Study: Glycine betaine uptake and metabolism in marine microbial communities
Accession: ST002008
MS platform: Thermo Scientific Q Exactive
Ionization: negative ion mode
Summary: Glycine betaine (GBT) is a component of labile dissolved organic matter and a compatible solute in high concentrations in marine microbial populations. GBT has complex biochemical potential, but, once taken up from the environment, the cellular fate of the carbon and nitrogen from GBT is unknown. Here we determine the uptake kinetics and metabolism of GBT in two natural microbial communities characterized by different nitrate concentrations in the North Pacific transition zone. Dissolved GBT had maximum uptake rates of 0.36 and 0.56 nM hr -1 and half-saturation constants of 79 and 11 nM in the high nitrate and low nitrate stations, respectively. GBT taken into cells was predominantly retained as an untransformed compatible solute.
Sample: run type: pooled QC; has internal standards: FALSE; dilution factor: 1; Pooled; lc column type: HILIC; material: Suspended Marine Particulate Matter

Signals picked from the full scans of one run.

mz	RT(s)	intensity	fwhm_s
221.0819	124	1.4e5	4
121.0509	125	7.8e5	8
136.0507	125	7.4e5	10
163.0617	125	7.2e5	10
134.0350	125	5.5e5	17
213.0891	125	2.8e5	6
216.0888	125	2.3e5	5
190.0729	125	1.9e5	6
177.0914	125	1.7e5	8
148.0620	125	1.4e5	6
111.0189	125	1.3e5	9
82.0286	126	8.9e5	7
68.0130	126	8.5e5	8
111.0553	126	7.9e5	10
81.0446	126	7.3e5	8
123.0554	126	7.0e5	8
124.0505	126	4.8e5	10
95.0239	126	4.7e5	12
231.9743	126	3.9e5	10
165.0402	127	4.5e5	8
214.0803	127	2.2e5	12
235.9845	127	1.4e5	6
159.1018	128	5.7e5	6
112.9845	129	3.9e5	10
228.0304	129	2.1e5	25
199.1336	129	1.4e5	12
213.9635	130	8.0e5	9
165.0186	130	3.0e5	5
185.0273	130	2.6e5	7
163.0757	130	1.5e5	5
201.1129	131	1.3e5	16
61.0368	132	2.1e5	6
74.0235	132	1.6e5	17
141.0912	132	1.1e5	8
187.1333	132	1.0e5	8
215.1650	134	1.7e5	9
137.9396	135	1.5e5	23
145.0511	136	8.3e5	11
61.0167	136	6.3e5	22
123.0554	136	6.0e5	9
81.0446	136	4.9e5	8
108.0556	136	2.0e5	12
311.1690	136	1.8e5	37
165.9631	137	8.0e5	12
199.0067	137	3.3e5	6
199.0972	137	1.2e5	8
61.0057	138	2.3e5	27
228.0266	138	1.6e5	9
145.0861	139	8.2e5	9
187.0972	139	1.5e5	6
200.0018	140	3.1e5	6
201.0224	140	2.3e5	7
180.0331	141	3.0e5	7
175.0970	141	2.8e5	10
179.0343	141	2.7e5	7
137.0235	141	2.1e5	7
185.0822	141	1.6e5	8
115.0390	141	1.3e5	12
93.0334	142	6.3e5	18
138.0663	143	4.1e5	5
165.9784	143	3.5e5	9
201.1492	143	2.5e5	7
114.0186	143	2.3e5	24
157.0116	143	1.4e5	14
127.0755	143	1.1e5	9
61.0268	143	3.1e5	60
171.0114	143	3.0e5	8
129.0547	143	1.9e5	8
128.0344	143	1.1e5	13
65.0133	144	8.7e5	7
60.8695	144	8.4e5	11
92.0242	144	7.7e5	7
136.0506	144	5.8e5	7
110.0348	144	4.3e5	7
60.9736	144	2.0e5	14
193.0502	145	2.8e5	8
245.1395	145	2.0e5	6
228.9318	145	1.1e5	7
242.1763	146	3.4e5	7
60.9567	146	3.0e5	35
149.0599	147	2.3e5	7
383.0963	147	2.2e5	5
61.0014	148	7.1e5	8
139.0061	148	3.8e5	7
325.1859	148	1.6e5	16
60.9579	148	1.5e5	5
100.0030	148	8.1e4	7
136.0506	149	8.2e5	4
148.0507	149	7.7e5	4
171.1020	149	6.4e5	23
124.0506	149	5.6e5	5
154.0865	149	2.5e5	14
188.0934	149	2.3e5	9
148.0697	149	1.8e5	13
141.0006	149	1.5e5	8
96.0080	149	1.2e5	6
228.0259	150	1.9e5	17
281.1607	150	1.9e5	5
199.0971	151	3.1e5	6
150.0011	153	7.9e5	13
170.0816	153	3.6e5	7
183.1021	153	2.9e5	11
65.0133	154	8.4e5	5
134.0350	154	7.9e5	8
111.0553	154	5.2e5	5
81.0446	154	5.1e5	4
173.0821	154	5.0e5	16
122.0345	154	4.8e5	6
82.0287	154	4.6e5	5
138.0663	154	4.1e5	17
134.0714	154	3.8e5	7
96.0556	154	3.6e5	23
162.0777	154	3.5e5	7
187.1334	154	3.1e5	8
225.0893	154	2.9e5	15
108.0556	154	2.7e5	20
169.0079	154	2.7e5	6
165.0774	154	2.1e5	11
118.9258	154	1.1e5	10
120.0192	154	1.1e5	5
60.9668	155	8.8e5	8
186.0780	155	7.5e5	7
163.0618	155	7.4e5	9
148.0507	155	6.6e5	5
136.0506	155	6.6e5	10
150.0664	155	6.5e5	12
123.0554	155	6.2e5	11
110.0349	155	3.8e5	18
108.0192	155	2.6e5	21
237.1345	155	2.0e5	5
110.0430	155	1.3e5	11
122.0349	155	6.2e5	10
90.0086	155	6.1e5	6
93.0082	155	4.6e5	6
161.0820	155	3.0e5	11
89.0133	155	2.8e5	13
215.0739	155	2.7e5	22
174.0666	155	2.6e5	4
187.0971	155	1.9e5	21
165.0403	155	1.7e5	7
188.9388	156	1.5e5	10
239.1400	156	1.5e5	26
189.1130	156	1.3e5	6
147.0667	157	8.7e5	8
144.0558	157	6.6e5	8
175.0619	157	6.3e5	10
198.0781	157	5.8e5	15
177.0775	157	5.7e5	7
172.0622	157	5.4e5	10
146.0715	157	5.2e5	14
162.0665	157	5.0e5	9
213.0888	157	4.8e5	13
189.0776	157	4.4e5	13
210.0782	157	4.0e5	12
107.0240	157	3.8e5	15
135.0666	157	3.8e5	8
119.0604	157	3.7e5	6
185.0824	157	3.5e5	11
160.0508	157	3.2e5	10
202.0730	157	3.0e5	13
216.0888	157	3.0e5	15
205.1594	157	3.0e5	28
187.0618	157	3.0e5	16
116.0243	157	2.9e5	13
174.0779	157	2.8e5	7
190.0729	157	2.7e5	17
146.0350	157	2.7e5	16
108.0385	157	2.5e5	16
211.0736	157	2.4e5	8
158.0464	157	2.3e5	8
107.0371	157	2.2e5	13
173.0460	157	2.2e5	24
191.0933	157	2.0e5	14
135.0555	157	2.0e5	8
228.0889	157	1.9e5	6
164.0822	157	1.9e5	12
199.0731	157	1.7e5	8
176.0821	157	1.6e5	6
243.0999	157	1.5e5	14
148.0619	157	1.3e5	11
228.9317	157	1.2e5	10
135.0442	158	4.5e5	6
154.9978	158	1.4e5	12
82.0399	160	8.4e5	13
86.0236	160	4.5e5	16
125.0346	160	1.6e5	20
93.0178	161	7.3e5	3
93.0002	161	6.9e5	5
569.2654	161	6.0e5	5
157.0862	161	5.5e5	6
149.0001	161	3.9e5	5
156.9957	161	1.1e5	5
104.0164	162	8.3e5	3
577.3281	162	7.7e5	4
143.0704	162	4.0e5	7
169.0863	162	2.4e5	5
157.0115	162	1.0e5	4
159.1018	163	8.6e5	4
96.9589	163	7.7e5	5
243.1602	163	3.6e5	4
214.0805	164	2.1e5	21
288.1569	164	1.9e5	5
129.0547	165	1.6e5	11
68.0130	165	5.6e5	14
85.0283	165	3.6e5	28
140.0094	165	2.0e5	16
67.0290	165	2.0e5	9
141.0005	165	1.8e5	14
213.0118	166	2.1e5	15
87.0076	166	1.4e5	21
180.9574	166	1.4e5	12
80.0106	167	2.5e5	23
102.0549	167	1.4e5	24
96.0080	167	1.1e5	5
114.0185	168	2.0e5	45
118.9258	168	1.3e5	16
61.0269	169	2.8e5	15
162.9593	170	2.5e5	35
164.0346	170	2.4e5	26
99.9247	170	1.3e5	21
227.2014	170	1.0e5	6
60.9782	171	2.5e5	30
61.0056	171	2.4e5	13
117.0183	171	1.3e5	19
137.9396	171	1.2e5	7
60.8695	172	7.6e5	17
228.0204	173	2.2e5	24
90.9702	173	1.7e5	28
186.1129	173	1.2e5	8
311.1693	174	1.3e5	13
115.0391	175	8.2e4	8
120.0556	176	8.2e5	4
121.0509	176	5.6e5	5
171.0668	176	5.2e5	5
145.0510	176	5.1e5	5
130.0400	176	5.0e5	5
118.0400	176	4.8e5	5
134.0350	176	4.3e5	5
123.9010	176	1.8e5	19
185.0087	176	1.6e5	13
60.9837	176	8.0e5	8
74.9926	176	2.1e5	16
96.0079	177	1.2e5	8
166.9566	177	1.2e5	14
78.9177	177	1.2e5	12
114.9352	178	6.7e5	103
61.0268	178	2.9e5	10
129.0547	178	1.2e5	6
146.9651	178	1.1e5	6
117.0547	178	8.2e4	13
339.9044	179	4.5e5	86
325.1849	179	1.1e5	7
61.0017	181	7.4e5	9
294.9038	181	1.1e5	10
61.0268	182	2.9e5	19
111.0553	182	2.3e5	8
72.0079	182	1.8e5	20
61.0173	184	5.9e5	10
154.0865	184	1.1e5	5
213.0117	185	1.0e5	6
133.9907	186	2.2e5	18
129.0548	187	1.1e5	16
180.9574	187	9.1e4	5
60.8696	189	6.4e5	8
60.9739	189	1.6e5	8
115.0390	189	1.4e5	6
128.0344	189	9.2e4	14
134.8937	190	1.5e5	8
137.9396	190	1.4e5	19
122.9664	191	1.2e5	31
95.9790	192	1.3e5	15
65.0134	193	7.0e5	3
92.0243	193	6.9e5	4
82.0399	193	6.9e5	4
145.0511	193	6.3e5	4
136.0506	193	5.1e5	9
148.0507	193	4.2e5	12
150.0665	193	3.0e5	17
134.0350	193	3.0e5	8
99.0189	193	2.8e5	5
122.0349	193	2.7e5	10
120.0556	195	7.7e5	9
130.0401	195	6.5e5	5
105.0447	195	5.8e5	9
60.9474	195	4.2e5	96
171.0669	195	3.5e5	9
194.9054	195	2.5e5	39
112.9981	195	1.4e5	40
74.0235	195	1.2e5	8
123.9011	197	1.3e5	10
82.0399	199	8.5e5	4
132.0557	199	8.3e5	6
91.0290	199	8.2e5	6
121.0509	199	5.7e5	10
163.0618	199	5.3e5	8
133.0510	199	4.7e5	9
81.0446	199	3.9e5	4
138.0664	199	3.5e5	5
68.0130	199	2.7e5	12
173.0826	199	2.6e5	10
95.0239	199	2.1e5	9
189.0774	199	2.0e5	7
145.0510	200	5.7e5	6
60.9793	200	2.4e5	31
74.9927	201	1.5e5	17
61.0267	203	3.0e5	17
138.0187	203	2.2e5	43
166.9568	203	9.9e4	10
228.0163	205	2.2e5	38
60.9567	205	3.3e5	44
96.0080	206	1.2e5	7
137.0347	207	2.6e5	39
213.0735	207	1.6e5	8
239.1400	207	1.1e5	8
60.9826	208	8.7e5	7
141.0005	208	1.4e5	71
102.0549	208	9.5e4	7
120.0557	211	8.6e5	4
91.0290	211	8.4e5	5
171.0669	211	7.8e5	10
145.0511	211	7.5e5	5
121.0509	211	6.9e5	7
131.0354	211	6.5e5	9
118.0400	211	6.0e5	4
105.0447	211	5.8e5	8
163.0618	211	5.3e5	8
186.0779	211	4.9e5	8
148.0507	211	3.2e5	6
162.0664	211	2.8e5	9
124.0506	211	1.5e5	15
134.0350	212	2.5e5	8
171.1020	212	1.1e5	14
60.8696	213	6.2e5	8
228.0102	213	2.3e5	71
87.0076	213	1.8e5	12
110.9747	216	7.0e5	16
61.0094	219	1.5e5	12
154.0866	219	1.3e5	6
112.9982	219	1.2e5	15
92.0495	220	1.3e5	21
84.9500	221	4.2e5	15
123.9011	223	9.7e4	8
60.8695	223	5.6e5	10
134.8938	223	1.4e5	15
167.9311	223	1.1e5	6
133.0510	226	8.1e5	10
134.0350	226	8.0e5	5
148.0508	226	7.2e5	7
121.0509	226	7.1e5	5
123.0554	226	7.1e5	5
111.0553	226	7.1e5	6
81.0446	226	6.5e5	6
124.0506	226	6.2e5	5
150.0665	226	6.2e5	6
86.0236	226	6.2e5	5
130.0400	226	5.4e5	4
110.0349	226	5.1e5	7
95.0240	226	4.4e5	9
99.0189	226	3.7e5	4
125.0346	226	3.6e5	4
60.9567	226	3.0e5	34
114.0186	226	2.6e5	13
239.1400	226	1.3e5	8
93.0446	226	1.2e5	7
99.9247	226	1.1e5	8
61.0173	227	5.7e5	21
213.0736	227	1.8e5	6
61.1146	228	8.8e5	19
61.0166	228	8.5e5	9
188.9390	228	2.3e5	16
61.9985	228	2.0e5	10
221.0818	228	1.1e5	8
80.9156	229	1.2e5	9
74.9926	229	1.1e5	5
87.0440	230	4.6e5	64
61.0269	230	2.9e5	31
186.0064	230	2.7e5	26
168.9987	230	1.4e5	14
336.3277	231	1.2e5	19
72.0079	232	1.7e5	32
129.0549	232	1.0e5	7
171.1020	233	1.5e5	9
60.9730	234	1.9e5	25
61.0431	234	1.3e5	11
61.0096	235	1.5e5	7
325.1845	235	1.2e5	24
228.9318	236	2.3e5	90
95.9790	236	1.5e5	40
281.2489	236	1.2e5	8
227.2016	237	1.7e5	34
239.1401	237	1.1e5	8
122.9665	238	1.4e5	44
123.9011	239	1.3e5	14
60.9800	241	4.5e5	17
61.0036	241	3.6e5	28
213.0119	241	2.1e5	35
65.0134	241	7.8e5	5
68.0130	241	3.2e5	11
112.9982	241	1.1e5	11
61.0057	243	2.5e5	6
